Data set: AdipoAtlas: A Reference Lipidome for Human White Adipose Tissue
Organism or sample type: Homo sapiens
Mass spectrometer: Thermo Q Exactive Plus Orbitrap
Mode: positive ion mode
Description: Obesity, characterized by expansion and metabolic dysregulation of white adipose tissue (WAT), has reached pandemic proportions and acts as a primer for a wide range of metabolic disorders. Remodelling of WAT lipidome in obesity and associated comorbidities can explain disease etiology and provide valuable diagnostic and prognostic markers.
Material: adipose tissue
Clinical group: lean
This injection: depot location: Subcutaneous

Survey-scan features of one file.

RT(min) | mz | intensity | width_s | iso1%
32.35 | 226.952 | 4.4e6 | 4 | -
32.37 | 158.027 | 2.8e7 | 6 | 7
32.38 | 177.055 | 2.5e6 | 69 | -
32.40 | 144.982 | 1.3e7 | 9 | -
32.40 | 159.011 | 2.3e6 | 5 | -
32.41 | 146.980 | 6.0e6 | 7 | -
32.42 | 158.027 | 2.9e7 | 2 | -
32.43 | 141.000 | 8.6e6 | 3 | -
32.43 | 214.095 | 2.2e6 | 13 | -
32.46 | 146.980 | 5.7e6 | 2 | -
32.49 | 158.027 | 2.9e7 | 6 | -
32.50 | 141.000 | 9.1e6 | 5 | -
32.50 | 103.956 | 3.6e6 | 11 | 3
32.55 | 214.095 | 2.3e6 | 13 | -
32.56 | 103.956 | 3.4e6 | 4 | -
32.57 | 226.952 | 4.3e6 | 3 | -
32.60 | 144.982 | 1.3e7 | 7 | 5
32.61 | 149.023 | 3.5e6 | 12 | -
32.61 | 103.956 | 3.5e6 | 7 | -
32.63 | 141.001 | 8.8e6 | 6 | -
32.64 | 214.084 | 2.8e6 | 8 | -
32.66 | 214.085 | 2.4e6 | 4 | -
32.69 | 158.027 | 2.8e7 | 4 | 7
32.70 | 226.952 | 4.4e6 | 3 | -
32.70 | 159.011 | 2.1e6 | 4 | -
32.72 | 144.982 | 1.3e7 | 8 | -
32.72 | 146.980 | 6.2e6 | 4 | -
32.73 | 214.095 | 2.1e6 | 11 | -
32.75 | 226.952 | 4.6e6 | 4 | -
32.75 | 100.076 | 4.4e6 | 21 | -
32.76 | 146.980 | 5.9e6 | 3 | -
32.77 | 149.023 | 3.4e6 | 18 | -
32.78 | 103.956 | 3.6e6 | 12 | -
32.79 | 158.027 | 3.0e7 | 7 | -
32.82 | 226.952 | 4.4e6 | 4 | -
32.83 | 144.982 | 1.3e7 | 4 | -
32.84 | 1194.043 | 3.6e6 | 25 | 80
32.84 | 1189.087 | 2.7e6 | 21 | 77
32.87 | 214.084 | 2.5e6 | 9 | -
32.88 | 158.027 | 2.8e7 | 6 | 7
32.88 | 214.095 | 2.0e6 | 10 | 11
32.89 | 144.982 | 1.3e7 | 3 | -
32.92 | 146.980 | 6.0e6 | 18 | -
32.93 | 149.024 | 3.2e6 | 2 | -
32.94 | 226.952 | 4.4e6 | 12 | -
32.95 | 215.089 | 2.7e6 | 139 | -
32.95 | 141.001 | 9.2e6 | 16 | -
32.95 | 214.095 | 2.1e6 | 7 | 10
32.96 | 100.076 | 4.2e6 | 3 | -
32.96 | 199.189 | 2.3e6 | 81 | 7
32.97 | 158.027 | 2.9e7 | 4 | -
32.97 | 214.085 | 2.2e6 | 7 | -
33.01 | 158.027 | 3.1e7 | 13 | -
33.02 | 149.023 | 3.4e6 | 18 | -
33.02 | 215.089 | 2.4e6 | 9 | -
33.06 | 159.011 | 2.3e6 | 11 | -
33.07 | 141.001 | 8.6e6 | 2 | -
33.09 | 988.927 | 2.3e6 | 16 | 78
33.10 | 993.882 | 2.2e6 | 17 | 60
33.11 | 144.982 | 1.3e7 | 4 | -
33.11 | 226.952 | 4.3e6 | 4 | -
33.13 | 146.980 | 6.0e6 | 6 | -
33.16 | 141.001 | 8.4e6 | 6 | -
33.16 | 226.952 | 4.4e6 | 4 | -
33.20 | 214.095 | 2.3e6 | 13 | -
33.20 | 100.076 | 4.3e6 | 10 | -
33.20 | 103.956 | 3.6e6 | 6 | -
33.21 | 146.980 | 5.9e6 | 4 | -
33.22 | 226.952 | 4.4e6 | 4 | -
33.23 | 144.982 | 1.3e7 | 6 | -
33.24 | 158.027 | 2.8e7 | 3 | -
33.28 | 158.027 | 3.0e7 | 4 | -
33.28 | 141.001 | 9.0e6 | 6 | -
33.28 | 149.023 | 3.6e6 | 5 | -
33.30 | 159.011 | 2.2e6 | 6 | -
33.31 | 226.952 | 4.6e6 | 3 | -
33.33 | 226.952 | 4.1e6 | 2 | -
33.34 | 146.980 | 6.2e6 | 3 | -
33.35 | 103.956 | 3.5e6 | 6 | -
33.36 | 141.001 | 8.9e6 | 4 | -
33.39 | 226.952 | 4.5e6 | 3 | -
33.39 | 103.956 | 3.4e6 | 2 | -
33.45 | 158.027 | 2.9e7 | 5 | -
33.45 | 226.952 | 4.4e6 | 6 | -
33.46 | 149.023 | 3.4e6 | 9 | -
33.47 | 141.000 | 8.6e6 | 2 | -
33.47 | 159.011 | 2.1e6 | 7 | -
33.48 | 177.055 | 2.3e6 | 61 | -
33.49 | 103.956 | 3.5e6 | 7 | -
33.51 | 149.023 | 3.5e6 | 5 | -
33.52 | 158.027 | 3.0e7 | 4 | -
33.52 | 216.086 | 1.7e7 | 597 | 12
33.52 | 214.095 | 2.5e6 | 39 | 10
33.53 | 141.000 | 9.1e6 | 4 | -
33.54 | 144.982 | 1.3e7 | 4 | -
33.54 | 103.956 | 3.8e6 | 5 | -
33.55 | 146.980 | 6.3e6 | 25 | -
33.57 | 100.076 | 4.3e6 | 23 | -
33.59 | 158.027 | 3.0e7 | 9 | 7
33.59 | 141.000 | 8.8e6 | 3 | -
33.59 | 214.084 | 2.9e6 | 16 | -
33.63 | 159.011 | 2.3e6 | 8 | -
33.64 | 144.982 | 1.3e7 | 5 | -
33.65 | 103.956 | 3.5e6 | 6 | -
33.65 | 100.076 | 4.2e6 | 4 | -
33.67 | 199.189 | 2.3e6 | 6 | 7
33.68 | 149.023 | 3.2e6 | 6 | -
33.69 | 141.000 | 9.0e6 | 8 | -
33.71 | 159.011 | 2.6e6 | 5 | -
33.73 | 145.017 | 1.9e6 | 10 | -
33.74 | 149.023 | 3.5e6 | 3 | -
33.76 | 158.027 | 2.9e7 | 6 | -
33.76 | 141.000 | 8.9e6 | 4 | 8
33.76 | 214.085 | 2.6e6 | 5 | -
33.80 | 141.000 | 8.6e6 | 2 | -
33.80 | 103.956 | 3.6e6 | 4 | -
33.80 | 149.023 | 3.5e6 | 17 | -
33.82 | 158.027 | 2.8e7 | 3 | -
33.82 | 199.189 | 2.3e6 | 10 | -
33.82 | 164.013 | 1.9e6 | 91 | -
33.84 | 159.011 | 2.9e6 | 5 | -
33.84 | 145.017 | 1.9e6 | 2 | -
33.84 | 144.982 | 1.4e7 | 15 | -
33.85 | 146.980 | 6.4e6 | 10 | -
33.85 | 214.084 | 2.8e6 | 14 | -
33.86 | 145.017 | 2.0e6 | 6 | -
33.88 | 226.952 | 4.6e6 | 33 | -
33.90 | 158.027 | 3.0e7 | 7 | -
33.90 | 141.000 | 8.8e6 | 6 | -
33.95 | 159.030 | 2.0e6 | 6 | -
33.97 | 141.000 | 8.9e6 | 9 | -
33.97 | 217.089 | 2.0e6 | 21 | -
33.98 | 144.982 | 1.4e7 | 2 | -
33.98 | 146.980 | 6.4e6 | 3 | -
33.99 | 158.027 | 3.0e7 | 3 | -
34.01 | 214.085 | 2.7e6 | 17 | -
34.04 | 158.027 | 2.9e7 | 3 | -
34.05 | 146.980 | 6.2e6 | 5 | -
34.07 | 144.982 | 1.4e7 | 7 | -
34.08 | 103.956 | 4.0e6 | 15 | -
34.10 | 158.027 | 2.9e7 | 2 | 6
34.11 | 146.980 | 6.3e6 | 4 | -
34.12 | 141.001 | 9.0e6 | 4 | -
34.16 | 141.001 | 8.4e6 | 3 | -
34.17 | 158.027 | 2.9e7 | 4 | -
34.17 | 146.980 | 6.8e6 | 6 | -
34.17 | 214.084 | 2.9e6 | 8 | -
34.20 | 103.956 | 4.1e6 | 6 | -
34.20 | 214.095 | 2.4e6 | 20 | 11
34.21 | 158.027 | 2.9e7 | 6 | -
34.21 | 141.001 | 8.8e6 | 3 | -
34.22 | 159.011 | 2.2e6 | 2 | -
34.22 | 226.952 | 4.4e6 | 9 | -
34.24 | 149.023 | 3.2e6 | 3 | -
34.26 | 159.030 | 2.1e6 | 11 | -
34.27 | 144.982 | 1.4e7 | 10 | -
34.28 | 226.952 | 4.2e6 | 4 | -
34.28 | 149.023 | 3.0e6 | 3 | -
34.28 | 214.085 | 2.7e6 | 11 | -
34.29 | 144.982 | 1.4e7 | 4 | -
34.32 | 159.011 | 2.2e6 | 6 | -
34.35 | 214.085 | 2.0e6 | 5 | -
34.36 | 226.952 | 4.4e6 | 5 | -
34.36 | 149.023 | 3.5e6 | 21 | -
34.38 | 158.027 | 2.9e7 | 3 | -
34.38 | 146.980 | 6.6e6 | 8 | -
34.39 | 214.084 | 2.4e6 | 9 | -
34.40 | 103.956 | 3.7e6 | 7 | -
34.41 | 214.095 | 2.5e6 | 15 | 11
34.42 | 226.952 | 4.5e6 | 4 | 5
34.45 | 141.001 | 8.8e6 | 11 | -
34.47 | 158.027 | 2.8e7 | 5 | -
34.47 | 103.956 | 3.7e6 | 6 | -
34.47 | 177.055 | 2.3e6 | 17 | -
34.49 | 144.982 | 1.5e7 | 11 | -
34.49 | 146.980 | 6.8e6 | 5 | -
34.49 | 159.011 | 2.4e6 | 13 | -
34.52 | 214.084 | 2.7e6 | 10 | -
34.52 | 105.954 | 1.9e6 | 7 | -
34.53 | 158.027 | 3.1e7 | 6 | 6
34.53 | 141.001 | 9.1e6 | 4 | -
34.54 | 226.952 | 4.4e6 | 7 | -
34.57 | 146.980 | 6.2e6 | 3 | -
34.59 | 141.001 | 8.7e6 | 3 | -
34.60 | 226.952 | 4.1e6 | 2 | -
34.61 | 214.095 | 2.1e6 | 17 | -
34.61 | 146.980 | 6.5e6 | 3 | -
34.63 | 158.027 | 2.7e7 | 2 | -
34.63 | 103.956 | 3.9e6 | 16 | -
34.64 | 144.982 | 1.5e7 | 10 | -
34.66 | 214.084 | 2.5e6 | 8 | -
34.66 | 159.011 | 2.4e6 | 12 | -
34.67 | 158.027 | 2.9e7 | 3 | -
34.69 | 146.980 | 7.0e6 | 7 | -
34.71 | 158.027 | 2.9e7 | 6 | 7
34.72 | 144.982 | 1.4e7 | 8 | -
34.72 | 214.095 | 2.4e6 | 19 | -
34.74 | 102.128 | 1.0e8 | 2 | 0
34.75 | 214.084 | 3.0e6 | 15 | -
34.75 | 177.055 | 2.2e6 | 22 | -
34.79 | 146.980 | 6.6e6 | 4 | 6
34.80 | 144.982 | 1.5e7 | 3 | -
34.80 | 149.023 | 3.6e6 | 10 | -
34.80 | 158.027 | 2.9e7 | 10 | -
34.82 | 149.023 | 3.6e6 | 5 | -
34.83 | 100.076 | 4.5e6 | 79 | -
34.84 | 144.982 | 1.5e7 | 3 | -
34.84 | 226.952 | 4.5e6 | 11 | -
34.86 | 177.055 | 2.2e6 | 27 | -
34.88 | 164.013 | 2.0e6 | 11 | 10
34.89 | 146.980 | 6.7e6 | 4 | -
34.93 | 146.980 | 6.8e6 | 3 | -
34.93 | 214.084 | 2.5e6 | 10 | -
34.93 | 217.089 | 2.0e6 | 79 | -
34.93 | 141.001 | 8.9e6 | 15 | -
35.02 | 146.980 | 7.1e6 | 6 | -
35.02 | 214.095 | 2.4e6 | 24 | -
35.02 | 105.954 | 1.9e6 | 12 | -
35.03 | 158.027 | 2.9e7 | 12 | 7
35.03 | 103.956 | 3.9e6 | 11 | -
35.04 | 214.085 | 2.2e6 | 8 | -
35.05 | 145.017 | 2.2e6 | 6 | -
35.05 | 159.011 | 2.2e6 | 6 | -
35.07 | 141.000 | 8.9e6 | 4 | -
35.07 | 214.084 | 2.6e6 | 11 | -
35.08 | 103.956 | 3.8e6 | 3 | -
35.11 | 100.076 | 4.4e6 | 24 | -
35.11 | 164.013 | 1.9e6 | 37 | -
35.12 | 199.189 | 2.1e6 | 4 | 7
35.12 | 141.000 | 9.0e6 | 5 | 9
35.13 | 146.980 | 7.0e6 | 5 | -
35.14 | 144.982 | 1.5e7 | 9 | -
35.15 | 145.017 | 2.2e6 | 11 | -
35.18 | 103.956 | 4.0e6 | 6 | -
35.19 | 159.011 | 2.0e6 | 6 | -
35.24 | 149.023 | 3.4e6 | 10 | -
35.24 | 214.084 | 2.4e6 | 9 | -
35.25 | 144.982 | 1.5e7 | 9 | -
35.25 | 141.001 | 9.1e6 | 9 | -
35.31 | 146.980 | 6.8e6 | 6 | -
35.31 | 149.023 | 3.7e6 | 12 | -
35.31 | 158.027 | 3.0e7 | 6 | -
35.36 | 214.095 | 2.4e6 | 17 | 9
35.37 | 144.982 | 1.6e7 | 5 | -
35.37 | 146.980 | 7.2e6 | 5 | -
35.38 | 214.085 | 2.3e6 | 11 | -
35.42 | 103.956 | 4.2e6 | 7 | 3
35.42 | 159.011 | 2.2e6 | 10 | -
35.43 | 145.017 | 2.1e6 | 9 | -
35.44 | 214.085 | 2.5e6 | 7 | -
35.44 | 141.000 | 8.7e6 | 7 | -
35.45 | 146.980 | 6.9e6 | 5 | -
35.46 | 158.027 | 3.0e7 | 13 | -
35.47 | 141.001 | 9.4e6 | 5 | -
35.50 | 226.952 | 4.4e6 | 15 | -
35.51 | 146.980 | 6.8e6 | 3 | -
35.52 | 214.085 | 2.7e6 | 15 | -
35.52 | 145.017 | 2.2e6 | 3 | -
35.53 | 149.023 | 3.4e6 | 5 | -
35.54 | 100.076 | 4.3e6 | 10 | -
35.55 | 159.030 | 2.0e6 | 15 | -
35.56 | 141.001 | 9.1e6 | 6 | -
35.56 | 103.956 | 4.1e6 | 8 | -
35.58 | 144.982 | 1.5e7 | 17 | -
35.58 | 146.980 | 7.1e6 | 4 | 4
35.60 | 226.952 | 4.4e6 | 3 | -
35.63 | 141.000 | 9.1e6 | 5 | -
35.65 | 159.011 | 2.4e6 | 6 | -
35.66 | 145.017 | 2.0e6 | 2 | -
35.68 | 214.084 | 2.3e6 | 5 | -
35.69 | 149.023 | 3.4e6 | 8 | -
35.69 | 146.980 | 7.2e6 | 10 | -
35.69 | 103.956 | 4.3e6 | 9 | -
35.72 | 158.027 | 2.9e7 | 12 | -
35.75 | 141.001 | 8.5e6 | 5 | -
35.75 | 214.084 | 2.4e6 | 9 | -
35.76 | 149.023 | 3.4e6 | 8 | -
35.78 | 144.982 | 1.6e7 | 15 | -
35.79 | 141.000 | 8.8e6 | 5 | -
35.81 | 159.011 | 2.5e6 | 8 | -
35.82 | 146.980 | 7.4e6 | 7 | -
35.82 | 145.017 | 2.3e6 | 11 | -
35.83 | 214.084 | 2.7e6 | 9 | -
35.84 | 159.011 | 2.1e6 | 4 | -
35.85 | 100.076 | 4.4e6 | 10 | -
35.87 | 158.027 | 3.0e7 | 5 | -
35.87 | 226.952 | 4.2e6 | 3 | -
35.88 | 214.095 | 2.3e6 | 31 | -
35.92 | 149.023 | 3.3e6 | 10 | -
35.94 | 102.128 | 1.1e8 | 3 | 0
35.94 | 214.085 | 2.6e6 | 9 | -
35.95 | 146.980 | 6.9e6 | 3 | -
35.97 | 103.956 | 4.0e6 | 10 | -
35.98 | 158.027 | 3.0e7 | 7 | -
35.99 | 146.980 | 7.3e6 | 5 | -
35.99 | 159.011 | 2.4e6 | 7 | -
36.01 | 102.128 | 1.1e8 | 2 | -
36.01 | 226.952 | 4.0e6 | 4 | -
36.03 | 141.001 | 9.1e6 | 9 | -
36.04 | 214.095 | 2.6e6 | 8 | -
36.05 | 214.085 | 3.3e6 | 8 | -
36.05 | 215.089 | 2.8e6 | 181 | -
36.06 | 159.011 | 2.3e6 | 6 | -
36.08 | 158.027 | 3.0e7 | 9 | -
36.08 | 105.954 | 2.1e6 | 16 | -
36.10 | 144.982 | 1.6e7 | 16 | -
36.14 | 103.956 | 4.2e6 | 9 | -
36.14 | 226.952 | 4.0e6 | 8 | -
36.16 | 146.980 | 7.5e6 | 5 | -
36.16 | 105.954 | 2.1e6 | 5 | -
36.17 | 159.011 | 2.2e6 | 3 | -
36.22 | 226.952 | 4.4e6 | 9 | -
36.24 | 158.027 | 2.9e7 | 6 | -
36.24 | 214.095 | 2.4e6 | 26 | 11
36.27 | 199.189 | 2.4e6 | 31 | -
36.30 | 144.982 | 1.6e7 | 6 | -
36.30 | 103.956 | 4.3e6 | 7 | -
36.32 | 149.023 | 3.6e6 | 18 | -
36.33 | 146.980 | 7.4e6 | 10 | -
36.33 | 158.027 | 2.9e7 | 4 | -
36.33 | 103.956 | 4.9e6 | 17 | -
36.37 | 158.027 | 2.9e7 | 2 | -
36.37 | 141.000 | 9.1e6 | 9 | -
36.40 | 144.982 | 1.6e7 | 4 | -
36.40 | 146.980 | 7.1e6 | 5 | -
36.40 | 159.011 | 1.9e6 | 6 | -
36.41 | 158.027 | 3.0e7 | 5 | 6
36.44 | 159.011 | 2.3e6 | 3 | -
36.45 | 145.017 | 2.1e6 | 3 | -
36.46 | 226.952 | 4.4e6 | 10 | -
36.46 | 214.084 | 2.8e6 | 16 | -
36.46 | 144.982 | 1.6e7 | 3 | -
36.46 | 146.980 | 7.2e6 | 3 | -
36.46 | 149.023 | 3.5e6 | 15 | -
36.48 | 214.085 | 2.2e6 | 7 | -
36.48 | 105.954 | 1.9e6 | 4 | -
36.49 | 159.011 | 2.1e6 | 2 | -
36.52 | 159.030 | 2.2e6 | 12 | -
36.53 | 214.084 | 2.5e6 | 4 | -
36.54 | 159.011 | 2.0e6 | 4 | -
36.55 | 226.952 | 4.1e6 | 9 | -
36.55 | 145.017 | 2.1e6 | 9 | -
36.56 | 105.954 | 2.1e6 | 3 | -
36.57 | 141.001 | 9.0e6 | 11 | -
36.58 | 158.027 | 3.0e7 | 9 | -
36.59 | 144.982 | 1.7e7 | 12 | -
36.59 | 146.980 | 7.6e6 | 12 | -
36.59 | 214.084 | 2.8e6 | 9 | -
36.60 | 252.046 | 2.9e6 | 1064 | -
36.61 | 159.011 | 2.1e6 | 4 | -
36.63 | 141.000 | 8.6e6 | 2 | -
36.66 | 103.956 | 4.2e6 | 4 | 4
36.68 | 145.017 | 2.1e6 | 12 | -
36.68 | 159.011 | 2.1e6 | 4 | -
36.69 | 144.982 | 1.7e7 | 12 | -
36.69 | 103.956 | 4.2e6 | 4 | 4
36.70 | 158.027 | 3.1e7 | 5 | -
36.70 | 141.000 | 9.2e6 | 4 | -
36.72 | 164.013 | 2.1e6 | 29 | -
36.74 | 141.000 | 8.9e6 | 7 | -
36.74 | 226.952 | 4.6e6 | 30 | -
36.75 | 105.954 | 2.0e6 | 17 | -
36.76 | 144.982 | 1.6e7 | 9 | -
36.77 | 146.980 | 8.1e6 | 13 | -
36.78 | 214.085 | 2.5e6 | 8 | -
36.78 | 159.011 | 2.4e6 | 9 | -
36.79 | 149.023 | 3.6e6 | 5 | -
36.84 | 214.084 | 2.6e6 | 7 | -
36.86 | 149.023 | 3.3e6 | 6 | -
36.89 | 103.956 | 4.6e6 | 8 | -
36.91 | 100.076 | 4.6e6 | 47 | -
36.91 | 159.011 | 2.4e6 | 5 | -
36.91 | 102.128 | 1.1e8 | 2 | 0
36.94 | 159.011 | 2.5e6 | 6 | -
36.97 | 214.084 | 2.7e6 | 20 | -
36.97 | 158.027 | 3.0e7 | 17 | 7
36.99 | 149.023 | 3.5e6 | 5 | -
37.00 | 144.982 | 1.6e7 | 4 | -
37.01 | 141.000 | 8.2e6 | 3 | -
37.01 | 103.956 | 4.3e6 | 3 | -
37.03 | 145.017 | 2.3e6 | 21 | -
37.04 | 159.011 | 2.1e6 | 6 | -
37.06 | 141.000 | 9.1e6 | 7 | -
37.08 | 103.956 | 4.2e6 | 4 | -
37.09 | 158.027 | 2.8e7 | 4 | -
37.10 | 103.956 | 4.6e6 | 4 | -
37.11 | 146.980 | 7.5e6 | 10 | -
37.11 | 105.954 | 2.1e6 | 34 | -
37.19 | 141.000 | 9.0e6 | 5 | -
37.19 | 226.952 | 4.5e6 | 4 | -
37.20 | 103.132 | 8.0e6 | 3 | -
37.20 | 214.085 | 2.7e6 | 11 | -
37.23 | 146.980 | 8.0e6 | 7 | -
37.23 | 103.956 | 4.7e6 | 9 | -
37.23 | 144.982 | 1.7e7 | 5 | -
37.24 | 226.952 | 4.2e6 | 4 | -
37.29 | 214.084 | 2.7e6 | 9 | -
37.29 | 159.030 | 2.1e6 | 24 | -
37.32 | 100.076 | 4.6e6 | 44 | -
37.32 | 159.011 | 2.1e6 | 6 | -
